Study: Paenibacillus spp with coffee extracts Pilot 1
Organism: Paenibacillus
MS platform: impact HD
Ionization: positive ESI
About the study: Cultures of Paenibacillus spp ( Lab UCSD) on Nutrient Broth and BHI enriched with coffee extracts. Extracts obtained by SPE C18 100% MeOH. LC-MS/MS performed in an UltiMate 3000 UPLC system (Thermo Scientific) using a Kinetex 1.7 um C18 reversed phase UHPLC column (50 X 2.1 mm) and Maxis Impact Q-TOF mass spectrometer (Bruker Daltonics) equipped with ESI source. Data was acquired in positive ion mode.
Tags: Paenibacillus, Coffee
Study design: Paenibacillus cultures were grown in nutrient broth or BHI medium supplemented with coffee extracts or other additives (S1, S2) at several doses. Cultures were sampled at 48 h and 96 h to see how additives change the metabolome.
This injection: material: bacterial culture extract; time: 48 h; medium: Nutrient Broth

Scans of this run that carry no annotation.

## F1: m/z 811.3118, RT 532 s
{"peak_list": {"811.3116": 100,"797.0515": 20,"796.7988": 15,"796.5489": 14,"797.3041": 13,"797.5556": 5,"767.7822": 4,"768.0258": 4,"438.2802": 3,"512.6691": 3}}

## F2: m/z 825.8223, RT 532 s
{"peak_list": {"825.8231": 100,"811.3103": 89,"822.5673": 81,"822.3186": 73,"811.5623": 70,"811.8151": 60,"811.0590": 52,"822.8231": 47,"822.0669": 39,"812.0649": 27}}

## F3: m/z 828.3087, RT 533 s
{"peak_list": {"826.0724": 100,"825.8209": 92,"826.3203": 64,"811.3105": 61,"825.5699": 52,"811.5644": 50,"811.8132": 42,"826.5706": 38,"811.0575": 35,"812.0633": 25}}

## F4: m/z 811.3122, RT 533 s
{"peak_list": {"811.3113": 100,"796.8029": 24,"797.0515": 20,"797.2973": 12,"796.5477": 10,"797.5495": 7,"808.0491": 5,"767.7771": 5,"768.0403": 4,"473.9769": 3}}

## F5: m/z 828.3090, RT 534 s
{"peak_list": {"825.8207": 100,"826.0735": 83,"826.3250": 71,"811.5634": 61,"811.3111": 60,"825.5710": 56,"826.5752": 50,"811.0654": 42,"811.8110": 36,"812.0635": 19}}

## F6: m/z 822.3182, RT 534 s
{"peak_list": {"822.3152": 100,"685.4354": 56,"811.3088": 35,"811.0639": 29,"686.4418": 25,"811.5600": 23,"158.1324": 21,"811.8093": 13,"819.0657": 13,"782.2894": 12}}

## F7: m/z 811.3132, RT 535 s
{"peak_list": {"811.3111": 100,"797.0516": 22,"796.8008": 19,"797.3038": 11,"796.5530": 11,"797.5535": 5,"768.0287": 5,"768.2802": 4,"767.7822": 3,"380.2382": 3}}

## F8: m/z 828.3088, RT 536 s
{"peak_list": {"825.8212": 100,"826.0739": 92,"826.3243": 73,"811.3122": 61,"811.5605": 57,"825.5724": 54,"811.0620": 42,"811.8150": 38,"826.5718": 33,"812.0617": 17}}

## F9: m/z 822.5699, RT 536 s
{"peak_list": {"822.5706": 100,"685.4402": 73,"811.3160": 50,"811.5609": 35,"686.4354": 31,"811.0602": 30,"158.1316": 28,"811.8120": 19,"782.2901": 13,"687.4424": 11}}

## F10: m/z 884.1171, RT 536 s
{"peak_list": {"884.1142": 100,"881.1100": 59,"869.6014": 58,"869.3522": 52,"869.8527": 50,"880.8557": 49,"880.6073": 38,"870.1040": 28,"881.3543": 26,"870.3509": 24}}

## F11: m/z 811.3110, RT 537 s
{"peak_list": {"811.3108": 100,"797.0530": 18,"796.8007": 18,"797.3058": 12,"796.5467": 11,"797.5499": 6,"768.0309": 5,"767.7794": 5,"767.5288": 3,"554.3690": 3}}

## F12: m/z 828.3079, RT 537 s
{"peak_list": {"826.0699": 100,"825.8220": 99,"826.3232": 74,"811.3097": 65,"811.5616": 57,"825.5714": 56,"826.5727": 43,"811.0557": 41,"811.8102": 40,"812.0616": 23}}

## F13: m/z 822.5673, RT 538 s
{"peak_list": {"822.5684": 100,"685.4365": 83,"811.3086": 58,"811.5643": 54,"811.0579": 47,"686.4449": 37,"158.1317": 27,"811.8059": 26,"687.4398": 14,"782.5458": 13}}

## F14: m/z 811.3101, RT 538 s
{"peak_list": {"811.3088": 100,"797.0501": 21,"796.7972": 17,"796.5461": 12,"797.3004": 12,"797.5502": 7,"767.5253": 7,"767.7764": 7,"525.3481": 3,"768.2819": 3}}

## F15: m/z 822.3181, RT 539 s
{"peak_list": {"822.3156": 100,"685.4351": 85,"811.3107": 48,"811.0620": 35,"686.4380": 28,"158.1309": 25,"811.8115": 25,"811.5544": 24,"782.5379": 15,"782.2877": 12}}

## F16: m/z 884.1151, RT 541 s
{"peak_list": {"884.1158": 100,"869.6024": 80,"869.3522": 74,"869.8540": 55,"880.6070": 39,"881.1086": 34,"870.1014": 32,"880.8502": 31,"869.1002": 31,"826.0771": 29}}

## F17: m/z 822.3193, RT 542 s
{"peak_list": {"685.4365": 100,"822.3192": 97,"811.0621": 48,"811.3110": 38,"811.5627": 34,"686.4388": 32,"768.0377": 19,"782.2903": 15,"158.1329": 15,"767.7852": 15}}

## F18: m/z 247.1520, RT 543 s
{"peak_list": {"124.0604": 100,"165.0914": 19,"148.0623": 19,"166.9853": 5,"125.0628": 4}}

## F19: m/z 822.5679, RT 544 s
{"peak_list": {"822.5670": 100,"685.4393": 88,"811.3123": 67,"811.5634": 56,"811.0613": 45,"811.8167": 29,"686.4404": 28,"782.2874": 26,"812.0593": 25,"782.5433": 19}}

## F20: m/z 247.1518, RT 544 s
{"peak_list": {"124.0607": 100,"148.0628": 36,"165.0925": 13,"107.0315": 10,"125.0628": 7,"189.0897": 5}}

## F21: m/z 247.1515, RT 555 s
{"peak_list": {"124.0607": 100,"148.0636": 26,"165.0914": 10,"107.0321": 6,"125.0632": 4,"80.9151": 4}}

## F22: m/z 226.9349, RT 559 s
{"peak_list": {"90.9464": 100,"124.0600": 13,"158.9437": 11,"148.0629": 8,"64.9415": 7}}

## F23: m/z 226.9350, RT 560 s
{"peak_list": {"90.9465": 100,"124.0597": 10,"107.0322": 8,"64.9417": 6,"189.0966": 4}}

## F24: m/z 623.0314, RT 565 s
{"peak_list": {"540.0034": 100,"623.0314": 91,"477.9848": 38,"558.0145": 30,"475.9894": 27,"455.9825": 23,"393.9633": 23,"331.9437": 14,"415.9682": 13,"413.9717": 12}}

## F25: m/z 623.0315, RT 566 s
{"peak_list": {"540.0041": 100,"623.0320": 79,"477.9853": 41,"558.0147": 31,"393.9625": 24,"475.9903": 22,"455.9833": 20,"415.9662": 13,"413.9708": 13,"331.9437": 12}}

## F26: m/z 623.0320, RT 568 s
{"peak_list": {"540.0038": 100,"623.0308": 81,"477.9855": 38,"558.0152": 34,"393.9628": 23,"455.9832": 21,"475.9914": 20,"413.9706": 17,"331.9430": 14,"415.9653": 13}}

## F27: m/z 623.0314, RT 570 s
{"peak_list": {"540.0031": 100,"623.0307": 78,"477.9848": 37,"558.0139": 33,"475.9887": 23,"455.9825": 20,"393.9642": 20,"413.9705": 15,"331.9441": 12,"415.9660": 12}}

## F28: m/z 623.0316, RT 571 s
{"peak_list": {"540.0034": 100,"623.0314": 81,"477.9851": 40,"558.0148": 36,"393.9641": 25,"475.9903": 23,"455.9834": 21,"415.9658": 15,"331.9434": 14,"413.9692": 14}}

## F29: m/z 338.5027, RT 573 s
{"peak_list": {"110.0435": 100,"292.9717": 80,"244.1517": 44,"274.9609": 38,"129.0772": 34,"256.9498": 32,"147.0895": 31,"98.9464": 24,"120.0552": 24,"130.0598": 20}}

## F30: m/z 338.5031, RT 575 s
{"peak_list": {"110.0437": 100,"292.9731": 61,"244.1506": 41,"274.9611": 39,"129.0770": 31,"147.0893": 30,"98.9468": 28,"70.0315": 27,"256.9489": 25,"120.0553": 22}}

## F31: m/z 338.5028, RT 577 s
{"peak_list": {"110.0434": 100,"292.9733": 64,"244.1494": 37,"129.0773": 34,"98.9464": 34,"256.9492": 27,"147.0891": 24,"84.0497": 23,"274.9618": 20,"70.0309": 18}}

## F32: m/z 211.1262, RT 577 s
{"peak_list": {"110.0429": 100,"70.0311": 50,"138.1043": 44,"154.0505": 42,"98.0308": 38,"211.1267": 31,"150.9451": 23,"84.0481": 18,"114.0626": 15,"148.9507": 15}}

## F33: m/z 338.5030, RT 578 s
{"peak_list": {"110.0437": 100,"244.1491": 52,"292.9734": 40,"129.0770": 31,"98.9460": 27,"256.9503": 26,"147.0891": 25,"70.0310": 24,"274.9609": 21,"84.0491": 20}}

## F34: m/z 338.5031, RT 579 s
{"peak_list": {"110.0436": 100,"292.9740": 55,"244.1494": 54,"129.0758": 42,"147.0894": 35,"84.0495": 32,"274.9603": 32,"98.9467": 22,"256.9504": 22,"120.0535": 22}}

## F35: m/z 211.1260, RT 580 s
{"peak_list": {"110.0436": 100,"138.1024": 40,"70.0318": 31,"154.0514": 29,"98.0303": 29,"211.1247": 20,"114.0631": 19,"83.0287": 19,"93.0139": 16,"86.0656": 15}}

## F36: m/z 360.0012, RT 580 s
{"peak_list": {"292.9734": 100,"256.9505": 35,"274.9617": 34,"110.0432": 28,"98.9464": 17,"129.0764": 17,"252.9541": 16,"84.0492": 15,"120.0536": 9,"70.0309": 7}}

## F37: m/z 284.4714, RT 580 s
{"peak_list": {"110.0433": 100,"211.1016": 51,"156.0547": 49,"235.1026": 31,"228.1282": 20,"207.1048": 12,"70.0310": 12,"253.1155": 11,"152.0476": 10,"111.0445": 9}}

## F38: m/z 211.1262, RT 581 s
{"peak_list": {"110.0434": 100,"154.0513": 49,"70.0319": 46,"211.1268": 35,"138.1030": 26,"156.0541": 23,"98.0311": 21,"93.0143": 19,"83.0283": 17,"162.0795": 16}}

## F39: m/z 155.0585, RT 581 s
{"peak_list": {"72.9038": 100,"150.9443": 37,"90.9168": 31,"132.9336": 30,"155.0578": 26,"70.0322": 23,"70.9243": 21,"98.9461": 17,"82.0336": 16,"127.0610": 14}}

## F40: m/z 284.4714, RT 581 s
{"peak_list": {"110.0436": 100,"211.1005": 65,"156.0540": 56,"235.1036": 30,"70.0311": 21,"228.1284": 16,"207.1052": 12,"185.0839": 12,"98.9463": 11,"253.1143": 10}}

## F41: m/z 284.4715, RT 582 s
{"peak_list": {"110.0435": 100,"156.0539": 50,"211.1015": 46,"235.1028": 35,"228.1284": 15,"70.0311": 13,"169.0753": 11,"207.1067": 11,"111.0466": 10,"185.0830": 10}}

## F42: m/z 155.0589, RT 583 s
{"peak_list": {"72.9039": 100,"90.9183": 36,"150.9457": 33,"155.0590": 32,"132.9330": 28,"82.0352": 26,"70.0315": 26,"70.9240": 24,"98.9458": 13,"113.9362": 12}}

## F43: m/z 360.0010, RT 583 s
{"peak_list": {"292.9726": 100,"274.9612": 44,"110.0439": 36,"256.9486": 34,"129.0767": 29,"84.0494": 26,"120.0547": 20,"98.9469": 19,"252.9559": 16,"231.1121": 13}}

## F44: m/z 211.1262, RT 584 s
{"peak_list": {"110.0437": 100,"70.0319": 35,"138.1031": 25,"98.0311": 22,"154.0507": 21,"211.1248": 18,"83.0285": 12,"93.0138": 9,"183.1301": 9,"114.0641": 9}}

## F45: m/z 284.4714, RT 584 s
{"peak_list": {"110.0433": 100,"211.1008": 47,"156.0543": 40,"235.1027": 27,"228.1294": 16,"70.0310": 11,"169.0792": 10,"162.0803": 10,"185.0835": 10,"253.1140": 10}}

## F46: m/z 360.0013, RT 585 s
{"peak_list": {"292.9726": 100,"110.0435": 58,"274.9616": 41,"256.9500": 35,"129.0769": 33,"84.0493": 28,"70.0312": 24,"317.0454": 23,"231.1093": 21,"211.1047": 14}}

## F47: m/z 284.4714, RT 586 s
{"peak_list": {"110.0433": 100,"211.1010": 50,"156.0539": 48,"235.1036": 25,"228.1278": 13,"70.0314": 12,"207.1045": 11,"162.0805": 10,"185.0839": 8,"152.0468": 7}}

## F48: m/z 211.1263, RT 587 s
{"peak_list": {"110.0431": 100,"70.0317": 43,"83.0283": 23,"98.0304": 23,"138.1034": 22,"93.0150": 19,"154.0516": 19,"156.0543": 17,"211.1252": 15,"162.0798": 12}}

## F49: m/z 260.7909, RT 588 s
{"peak_list": {"98.9461": 100,"110.0429": 95,"116.9586": 42,"156.0539": 42,"134.9719": 27,"235.1031": 23,"70.0313": 22,"162.0808": 17,"176.9862": 12,"195.0000": 12}}

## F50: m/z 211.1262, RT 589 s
{"peak_list": {"110.0430": 100,"70.0318": 46,"83.0285": 26,"154.0513": 26,"211.1257": 22,"138.1030": 22,"98.0312": 21,"93.0148": 20,"95.0312": 14,"162.0798": 14}}

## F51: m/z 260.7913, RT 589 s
{"peak_list": {"98.9458": 100,"110.0437": 97,"116.9598": 46,"156.0537": 40,"235.1038": 29,"134.9717": 25,"70.0311": 24,"207.1064": 18,"162.0821": 14,"176.9875": 14}}

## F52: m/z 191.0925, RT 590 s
{"peak_list": {"110.0428": 100,"138.0417": 62,"130.9764": 19,"98.9459": 17,"148.9887": 16,"132.9325": 14,"83.0275": 13,"70.0315": 13,"112.9646": 12,"84.0487": 10}}

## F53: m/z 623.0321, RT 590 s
{"peak_list": {"540.0037": 100,"623.0311": 79,"477.9850": 40,"558.0148": 32,"393.9631": 24,"475.9892": 24,"455.9821": 21,"413.9712": 16,"415.9657": 14,"331.9439": 12}}

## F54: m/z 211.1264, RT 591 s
{"peak_list": {"110.0437": 100,"70.0320": 31,"154.0499": 29,"211.1259": 28,"138.1030": 26,"98.0308": 25,"93.0141": 16,"83.0292": 14,"114.0637": 14,"183.1297": 12}}

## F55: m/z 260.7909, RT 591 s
{"peak_list": {"110.0434": 100,"98.9462": 84,"116.9592": 47,"156.0548": 29,"235.1031": 26,"70.0320": 21,"162.0804": 20,"207.1050": 15,"112.0588": 15,"152.9848": 13}}

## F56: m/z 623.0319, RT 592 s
{"peak_list": {"540.0037": 100,"623.0310": 75,"477.9851": 39,"558.0152": 33,"393.9638": 24,"475.9893": 23,"455.9828": 20,"413.9706": 15,"415.9662": 14,"331.9443": 12}}

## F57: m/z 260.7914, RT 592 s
{"peak_list": {"110.0438": 100,"98.9459": 81,"116.9588": 38,"156.0545": 30,"70.0311": 22,"134.9721": 22,"235.1048": 14,"176.9863": 11,"162.0788": 10,"158.9755": 9}}

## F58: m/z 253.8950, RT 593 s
{"peak_list": {"110.0436": 100,"156.0538": 45,"132.9333": 25,"84.0489": 24,"231.1080": 23,"150.9457": 18,"98.9464": 18,"70.0319": 17,"155.9509": 16,"129.0773": 15}}

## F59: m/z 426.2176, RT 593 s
{"peak_list": {"156.0540": 100,"110.0439": 69,"235.1040": 38,"211.1030": 37,"253.1147": 36,"228.1275": 34,"207.1062": 34,"231.1075": 31,"365.1995": 27,"348.1720": 16}}

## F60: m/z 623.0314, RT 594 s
{"peak_list": {"540.0036": 100,"623.0308": 76,"477.9849": 39,"558.0149": 32,"393.9636": 26,"475.9890": 25,"455.9832": 22,"413.9701": 16,"415.9658": 14,"331.9438": 13}}

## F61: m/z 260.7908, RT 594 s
{"peak_list": {"98.9462": 100,"110.0434": 94,"116.9588": 39,"156.0538": 32,"235.1021": 25,"70.0312": 18,"162.0802": 18,"207.1060": 15,"112.0592": 12,"195.0005": 11}}

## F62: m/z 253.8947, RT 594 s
{"peak_list": {"110.0434": 100,"150.9456": 36,"156.0536": 36,"98.9466": 25,"132.9341": 22,"231.1074": 20,"84.0504": 19,"176.0973": 18,"155.9518": 15,"129.0753": 13}}

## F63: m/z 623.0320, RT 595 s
{"peak_list": {"540.0038": 100,"623.0311": 78,"477.9853": 40,"558.0151": 35,"393.9637": 25,"475.9904": 25,"455.9825": 21,"413.9695": 17,"331.9435": 15,"415.9664": 14}}

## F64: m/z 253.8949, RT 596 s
{"peak_list": {"110.0435": 100,"156.0542": 43,"98.9460": 35,"132.9327": 30,"231.1082": 30,"84.0496": 29,"150.9453": 24,"155.9507": 23,"173.9631": 22,"111.0493": 16}}

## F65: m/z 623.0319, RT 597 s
{"peak_list": {"540.0037": 100,"623.0312": 77,"477.9850": 37,"558.0144": 34,"393.9634": 24,"475.9891": 23,"455.9824": 21,"413.9702": 15,"331.9446": 15,"415.9662": 14}}

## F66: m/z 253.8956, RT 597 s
{"peak_list": {"110.0432": 100,"150.9446": 38,"132.9335": 35,"156.0543": 35,"155.9520": 32,"176.0991": 21,"98.9455": 21,"231.1067": 20,"84.0492": 19,"111.9562": 15}}

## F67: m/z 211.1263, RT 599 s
{"peak_list": {"110.0431": 100,"154.0508": 67,"70.0315": 64,"138.1041": 56,"211.1255": 56,"98.0311": 56,"132.9337": 24,"93.0140": 24,"114.0631": 20,"183.1280": 20}}

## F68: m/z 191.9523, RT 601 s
{"peak_list": {"138.0414": 100,"110.0431": 19,"123.0163": 12,"83.0286": 6,"148.9500": 4,"109.0113": 3}}

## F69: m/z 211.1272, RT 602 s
{"peak_list": {"70.0317": 100,"154.0520": 93,"138.1032": 80,"211.1271": 75,"110.0430": 60,"98.0312": 52,"114.0642": 45,"183.1298": 40,"150.9452": 34,"155.1317": 29}}
